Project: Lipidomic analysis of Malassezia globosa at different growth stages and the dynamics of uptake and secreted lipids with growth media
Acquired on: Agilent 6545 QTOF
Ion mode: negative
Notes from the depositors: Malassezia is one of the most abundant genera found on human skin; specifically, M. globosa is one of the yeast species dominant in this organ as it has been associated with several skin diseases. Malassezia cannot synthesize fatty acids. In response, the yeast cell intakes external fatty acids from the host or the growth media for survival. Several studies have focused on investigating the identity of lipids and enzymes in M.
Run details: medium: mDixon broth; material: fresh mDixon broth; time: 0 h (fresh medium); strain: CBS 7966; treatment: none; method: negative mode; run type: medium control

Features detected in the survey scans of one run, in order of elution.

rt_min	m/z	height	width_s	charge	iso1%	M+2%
6.66	299.027	1.2e3	5	-	-	-
6.66	473.310	1.2e3	3	-	-	-
6.66	1001.614	1.1e3	2	-	-	-
6.66	688.487	1.1e3	1	-	-	-
6.66	453.249	1.1e3	2	-	-	-
6.66	365.233	1.1e3	2	-	-	-
6.66	409.242	1.0e3	4	-	-	-
6.67	239.060	3.3e3	5	-	-	-
6.67	381.232	3.0e3	3	1	28	-
6.67	645.475	3.0e3	2	1	37	-
6.67	309.175	2.9e3	3	-	-	-
6.67	347.222	2.8e3	3	1	20	-
6.67	822.591	2.5e3	2	1	64	18
6.67	321.212	1.9e3	3	-	-	-
6.67	275.170	1.8e3	3	-	-	-
6.67	425.260	1.8e3	2	1	30	-
6.67	411.258	1.5e3	2	-	-	-
6.67	717.494	1.4e3	2	1	59	-
6.67	407.265	1.2e3	3	-	-	-
6.67	421.280	1.1e3	3	-	-	-
6.67	294.182	2.1e3	3	-	-	-
6.67	313.218	1.6e3	4	-	-	-
6.67	132.923	1.5e3	5	-	-	-
6.67	581.458	1.3e3	2	-	-	-
6.68	415.270	1.4e3	3	-	-	-
6.69	957.591	1.3e3	5	1	59	-
6.69	116.025	1.2e3	3	-	-	-
6.69	313.079	1.0e3	6	-	-	-
6.69	417.323	1.6e3	6	-	-	-
6.69	913.575	1.1e3	2	1	49	-
6.70	223.029	2.7e3	6	-	-	-
6.70	109.041	1.6e3	3	-	-	-
6.71	341.271	2.7e3	4	1	37	-
6.71	255.234	1.7e3	7	-	-	-
6.72	913.560	1.2e3	3	1	59	-
6.72	234.026	1.0e3	8	-	-	-
6.74	160.009	1.1e3	3	-	-	-
6.74	869.535	1.4e3	4	1	38	-
6.74	186.007	1.1e3	2	-	-	-
6.75	232.013	1.6e3	2	-	-	-
